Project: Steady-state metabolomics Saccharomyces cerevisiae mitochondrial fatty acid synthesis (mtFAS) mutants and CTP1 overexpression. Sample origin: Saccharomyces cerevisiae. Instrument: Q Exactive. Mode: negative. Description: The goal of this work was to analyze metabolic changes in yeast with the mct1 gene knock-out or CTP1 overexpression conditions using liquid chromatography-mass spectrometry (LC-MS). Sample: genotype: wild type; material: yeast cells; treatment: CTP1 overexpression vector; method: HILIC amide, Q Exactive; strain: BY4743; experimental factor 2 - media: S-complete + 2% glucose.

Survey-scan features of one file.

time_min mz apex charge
3.89 166.062 4.1e6 -
3.89 282.111 4.0e6 -
3.89 216.053 3.9e6 -
3.89 280.095 3.9e6 -
3.89 240.100 3.9e6 -
3.89 244.084 3.9e6 -
3.89 193.073 3.8e6 -
3.89 96.009 3.8e6 -
3.89 215.069 3.7e6 -
3.89 119.037 3.7e6 -
3.89 217.073 3.6e6 -
3.89 218.105 3.6e6 -
3.89 215.105 3.6e6 -
3.89 131.041 3.6e6 -
3.89 176.094 3.6e6 -
3.89 137.047 3.5e6 -
3.89 197.047 3.5e6 -
3.89 132.040 3.5e6 -
3.89 294.111 3.5e6 -
3.89 136.016 3.4e6 -
3.89 257.079 3.4e6 -
3.89 147.057 3.4e6 -
3.89 123.032 3.4e6 -
3.89 208.063 3.3e6 -
3.89 242.105 3.3e6 -
3.89 139.052 3.3e6 -
3.89 224.058 3.2e6 -
3.89 257.116 3.2e6 -
3.89 164.083 3.2e6 -
3.89 94.041 3.2e6 -
3.89 242.069 3.2e6 -
3.89 204.053 3.2e6 -
3.89 235.074 3.2e6 -
3.89 271.095 3.1e6 -
3.89 188.047 3.1e6 -
3.89 123.068 3.1e6 -
3.89 173.058 3.0e6 -
3.89 256.084 3.0e6 -
3.89 211.063 3.0e6 -
3.89 130.046 3.0e6 -
3.89 200.094 1.1e7 1
3.89 237.090 1.1e7 1
3.89 223.074 7.9e6 -
3.89 239.105 7.7e6 -
3.89 188.094 7.3e6 -
3.89 264.100 6.6e6 -
3.89 199.074 6.1e6 -
3.89 266.116 5.0e6 -
3.89 240.089 4.5e6 -
3.89 278.116 4.0e6 -
3.89 279.111 3.8e6 -
3.89 250.085 3.6e6 -
3.89 215.058 3.5e6 -
3.89 305.127 3.4e6 -
3.89 249.089 3.3e6 -
3.89 214.110 3.2e6 -
3.89 222.079 3.1e6 -
3.89 276.100 3.0e6 -
3.93 95.025 9.6e6 -
3.93 99.020 4.9e6 -
3.93 97.041 3.3e6 -
3.93 94.041 3.1e6 -
3.93 107.025 1.4e7 1
3.93 82.030 7.0e6 -
3.93 162.079 6.8e6 -
3.93 118.005 5.0e6 -
3.93 81.046 4.7e6 -
3.93 107.038 4.5e6 -
3.93 173.066 3.1e6 -
3.93 97.005 3.1e6 -
3.94 222.079 3.3e6 -
3.95 168.067 5.3e6 -
3.95 136.892 1.2e7 -
3.95 150.056 4.7e6 -
3.99 279.111 3.3e6 -
3.99 214.110 3.1e6 -
4.00 82.030 6.9e6 -
4.01 106.045 3.8e6 -
4.03 136.892 1.3e7 -
4.03 192.034 5.9e6 -
4.03 114.056 4.6e6 -
4.03 168.067 4.1e6 -
4.06 136.892 1.3e7 -
4.06 82.041 8.1e6 -
4.06 82.030 5.7e6 -
4.11 82.041 8.9e6 -
4.11 82.030 7.0e6 -
4.12 114.056 1.0e7 -
4.12 168.067 7.7e6 -
4.12 96.960 4.9e6 -
4.13 162.079 7.6e6 -
4.13 82.041 7.4e6 -
4.13 264.100 4.8e6 -
4.13 294.111 3.3e6 -
4.13 264.055 8.0e6 -
4.13 132.868 7.8e6 -
4.13 135.895 6.0e6 -
4.13 150.056 5.7e6 -
4.13 153.869 3.8e6 -
4.13 254.116 3.2e6 -
4.13 350.101 3.0e6 -
4.15 266.116 5.4e6 -
4.15 82.030 5.2e6 -
4.15 230.105 3.6e6 -
4.15 238.085 3.5e6 -
4.15 291.111 3.0e6 -
4.15 268.095 3.0e6 -
4.15 82.041 8.7e6 -
4.16 102.010 3.3e6 -
4.17 82.041 9.8e6 -
4.17 94.041 3.6e6 -
4.18 241.121 3.0e6 -
4.20 107.038 4.5e6 -
4.20 81.046 4.2e6 -
4.22 114.056 1.2e7 -
4.22 135.895 7.1e6 -
4.22 82.041 6.8e6 -
4.22 251.079 6.4e6 -
4.22 96.960 5.5e6 -
4.22 350.101 4.1e6 -
4.24 82.041 1.0e7 -
4.24 82.030 6.3e6 -
4.24 107.038 5.0e6 -
4.24 151.063 3.7e6 -
4.25 114.056 1.0e7 -
4.25 150.056 7.7e6 -
4.25 168.067 6.1e6 -
4.25 96.961 5.7e6 -
4.26 251.079 8.0e6 -
4.26 82.030 4.9e6 -
4.26 211.074 1.1e7 -
4.26 162.079 8.3e6 -
4.26 252.100 7.3e6 -
4.26 148.063 6.2e6 -
4.26 201.090 5.4e6 -
4.26 217.073 4.1e6 -
4.26 149.036 4.1e6 -
4.26 165.042 4.1e6 -
4.26 178.062 4.1e6 -
4.26 244.084 3.6e6 -
4.26 215.069 3.5e6 -
4.26 266.116 3.5e6 -
4.26 193.073 3.3e6 -
4.26 215.094 3.2e6 -
4.29 251.079 6.2e6 -
4.30 82.041 8.6e6 -
4.30 82.030 5.1e6 -
4.30 146.056 3.7e6 -
4.31 132.868 1.4e7 -
4.31 114.056 1.3e7 -
4.31 135.895 7.5e6 -
4.31 134.865 7.4e6 -
4.31 96.960 5.4e6 -
4.31 135.971 3.1e6 -
4.32 556.318 8.9e6 1
4.34 106.045 4.3e6 -
4.34 114.056 1.2e7 -
4.34 136.892 1.1e7 -
4.34 132.868 8.4e6 -
4.35 82.030 6.0e6 -
4.35 132.061 3.3e6 -
4.36 192.034 1.3e7 -
4.36 136.892 1.1e7 -
4.36 132.868 1.0e7 -
4.36 114.056 1.0e7 -
4.36 96.960 5.7e6 -
4.39 137.036 4.7e6 -
4.39 166.062 3.5e6 -
4.39 215.069 3.3e6 -
4.39 190.062 3.2e6 -
4.39 214.074 1.1e7 -
4.39 82.041 1.0e7 -
4.39 216.089 9.0e6 -
4.39 228.089 8.1e6 -
4.39 190.074 7.0e6 -
4.39 148.063 6.3e6 -
4.39 229.084 6.3e6 -
4.39 226.074 5.8e6 -
4.39 205.073 5.5e6 -
4.39 172.052 5.4e6 -
4.39 266.116 5.4e6 -
4.39 203.058 5.3e6 -
4.39 253.084 5.2e6 -
4.39 174.067 5.1e6 -
4.39 178.062 4.6e6 -
4.39 176.047 4.5e6 -
4.39 197.058 4.4e6 -
4.39 151.063 4.3e6 -
4.39 217.073 4.3e6 -
4.39 227.069 4.3e6 -
4.39 177.042 4.2e6 -
4.39 189.042 4.0e6 -
4.39 230.068 4.0e6 -
4.39 239.069 4.0e6 -
4.39 176.058 4.0e6 -
4.39 240.089 3.9e6 -
4.39 268.095 3.9e6 -
4.39 250.085 3.9e6 -
4.39 267.100 3.9e6 -
4.39 218.105 3.8e6 -
4.39 165.078 3.8e6 -
4.39 282.111 3.7e6 -
4.39 244.084 3.7e6 -
4.39 135.057 3.5e6 -
4.39 97.041 3.4e6 -
4.39 294.111 3.4e6 -
4.39 270.111 3.3e6 -
4.39 216.053 3.3e6 -
4.39 218.068 3.3e6 -
4.39 173.066 3.2e6 -
4.39 215.058 3.2e6 -
4.39 280.095 3.1e6 -
4.39 232.084 3.1e6 -
4.42 136.892 1.4e7 -
4.42 251.079 1.2e7 -
4.42 114.056 8.4e6 -
4.42 169.834 7.5e6 -
4.42 167.837 6.9e6 -
4.42 135.895 5.6e6 -
4.42 136.864 4.8e6 -
4.42 171.832 3.8e6 -
4.44 251.079 1.5e7 -
4.44 82.030 4.8e6 -
4.44 281.090 3.0e6 -
4.44 200.094 1.5e7 1
4.44 184.063 1.5e7 1
4.44 173.083 1.4e7 -
4.44 183.068 1.4e7 -
4.44 210.079 1.4e7 -
4.44 196.063 1.4e7 -
4.44 156.057 1.4e7 1
4.44 161.084 1.3e7 1
4.44 211.074 1.3e7 1
4.44 252.100 1.2e7 -
4.44 212.094 1.2e7 1
4.44 174.079 1.2e7 -
4.44 202.074 1.2e7 1
4.44 185.083 1.2e7 1
4.44 189.078 1.2e7 -
4.44 169.052 1.1e7 -
4.44 82.041 1.1e7 -
4.44 227.105 1.0e7 -
4.44 155.037 1.0e7 -
4.44 239.105 9.8e6 -
4.44 162.079 9.7e6 -
4.44 142.041 9.6e6 -
4.44 188.094 9.5e6 -
4.44 143.037 9.4e6 -
4.44 182.047 9.4e6 -
4.44 223.074 8.6e6 -
4.44 201.078 8.1e6 -
4.44 135.068 7.8e6 -
4.44 148.063 7.7e6 -
4.44 158.073 7.7e6 -
4.44 170.047 7.7e6 -
4.44 160.063 7.6e6 -
4.44 266.116 7.4e6 -
4.44 199.074 7.2e6 -
4.44 96.057 7.2e6 -
4.44 187.074 7.1e6 -
4.44 224.094 7.1e6 -
4.44 201.090 6.9e6 -
4.44 199.063 6.9e6 -
4.44 264.100 6.9e6 -
4.44 241.084 6.8e6 -
4.44 243.100 6.8e6 -
4.44 238.085 6.7e6 -
4.44 185.047 6.7e6 -
4.44 251.105 6.5e6 -
4.44 181.052 6.4e6 -
4.44 204.089 6.3e6 -
4.44 255.100 6.0e6 -
4.44 197.083 5.8e6 -
4.44 278.116 5.7e6 -
4.44 146.047 5.6e6 -
4.44 279.111 5.4e6 -
4.44 134.073 5.1e6 -
4.44 249.089 5.1e6 -
4.44 305.127 5.0e6 -
4.44 195.068 4.9e6 -
4.44 240.100 4.7e6 -
4.44 230.105 4.7e6 -
4.44 197.058 4.7e6 -
4.44 191.094 4.6e6 -
4.44 222.079 4.5e6 -
4.44 213.078 4.5e6 -
4.44 138.068 4.5e6 -
4.44 282.111 4.4e6 -
4.44 170.073 4.4e6 -
4.44 241.121 4.4e6 -
4.44 203.094 4.4e6 -
4.44 134.060 4.3e6 -
4.44 257.116 4.3e6 -
4.44 291.111 4.2e6 -
4.44 215.105 4.2e6 -
4.44 242.105 4.2e6 -
4.44 107.038 4.2e6 -
4.44 276.100 4.1e6 -
4.44 214.110 4.1e6 -
4.44 104.026 4.1e6 -
4.44 176.094 3.9e6 -
4.44 253.121 3.8e6 -
4.44 226.085 3.8e6 -
4.44 215.069 3.8e6 -
4.44 81.046 3.8e6 -
4.44 208.063 3.8e6 -
4.44 294.111 3.8e6 -
4.44 119.037 3.7e6 -
4.44 147.057 3.7e6 -
4.44 254.116 3.6e6 -
4.44 129.046 3.6e6 -
4.44 149.036 3.6e6 -
4.44 235.074 3.5e6 -
4.44 263.105 3.5e6 -
4.44 293.127 3.5e6 -
4.44 226.110 3.5e6 -
4.44 149.083 3.4e6 -
4.44 268.131 3.3e6 -
4.44 117.046 3.3e6 -
4.44 290.116 3.3e6 -
4.44 94.041 3.2e6 -
4.44 173.058 3.2e6 -
4.44 106.038 3.1e6 -
4.44 236.094 3.1e6 -
4.44 280.132 3.1e6 -
4.44 303.111 3.0e6 -
4.44 216.053 3.0e6 -
4.44 106.045 3.0e6 -
4.44 265.121 3.0e6 -
4.44 265.084 3.0e6 -
4.44 197.047 3.0e6 -
4.46 136.892 1.5e7 -
4.46 251.079 1.5e7 -
4.46 134.865 1.1e7 -
4.46 344.112 5.4e6 -
4.46 153.869 3.4e6 -
4.46 94.005 3.1e6 -
4.47 556.318 1.2e7 1
4.47 725.425 3.4e6 -
4.50 114.056 1.5e7 -
4.50 132.868 1.3e7 -
4.50 136.892 9.4e6 -
4.50 167.837 5.5e6 -
4.52 251.079 1.3e7 -
4.52 344.112 6.7e6 -
4.52 281.089 3.1e6 -
4.53 192.034 7.7e6 -
4.53 344.112 5.6e6 -
4.53 82.030 3.3e6 -
4.55 82.030 3.8e6 -
4.55 529.290 4.4e6 -
4.55 506.325 3.6e6 -
4.55 558.314 3.4e6 -
4.56 82.041 9.1e6 -
4.56 242.105 3.5e6 -
4.56 214.110 3.3e6 -
4.56 215.105 3.0e6 -
4.57 136.892 1.2e7 -
4.57 344.112 5.6e6 -
4.57 281.090 4.6e6 -
4.57 197.808 4.2e6 -
4.57 268.059 4.2e6 -
4.57 96.961 3.5e6 -
4.58 195.811 3.3e6 -
4.59 252.100 7.7e6 1
4.59 229.084 5.3e6 -
4.59 264.100 5.0e6 -
4.59 243.100 5.0e6 -
4.59 240.089 4.9e6 -
4.59 253.084 4.9e6 -
4.59 179.058 3.5e6 -
4.59 279.111 3.4e6 -
4.59 282.111 3.4e6 -
4.59 195.068 3.4e6 -
4.59 268.095 3.3e6 -
4.59 239.069 3.1e6 -
4.59 269.116 3.0e6 -
4.59 280.095 3.0e6 -
4.59 250.085 3.5e6 -
4.59 244.084 3.0e6 -
4.59 82.041 8.4e6 -
4.61 82.030 5.7e6 -
4.62 82.041 9.1e6 -
4.65 268.059 4.8e6 -
4.65 82.030 4.1e6 -
4.65 96.960 3.4e6 -
4.65 197.808 3.6e6 -
4.66 132.901 3.2e6 -
4.67 134.866 9.4e6 -
4.67 169.834 8.6e6 -
4.67 167.837 7.7e6 -
4.67 135.895 6.2e6 -
4.67 136.864 4.8e6 -
4.67 171.832 4.3e6 -
4.67 82.030 4.8e6 -
4.68 344.112 1.0e7 -
4.68 320.081 9.1e6 -
4.68 530.283 7.0e6 1
4.68 228.034 5.5e6 -
4.68 318.065 5.1e6 -
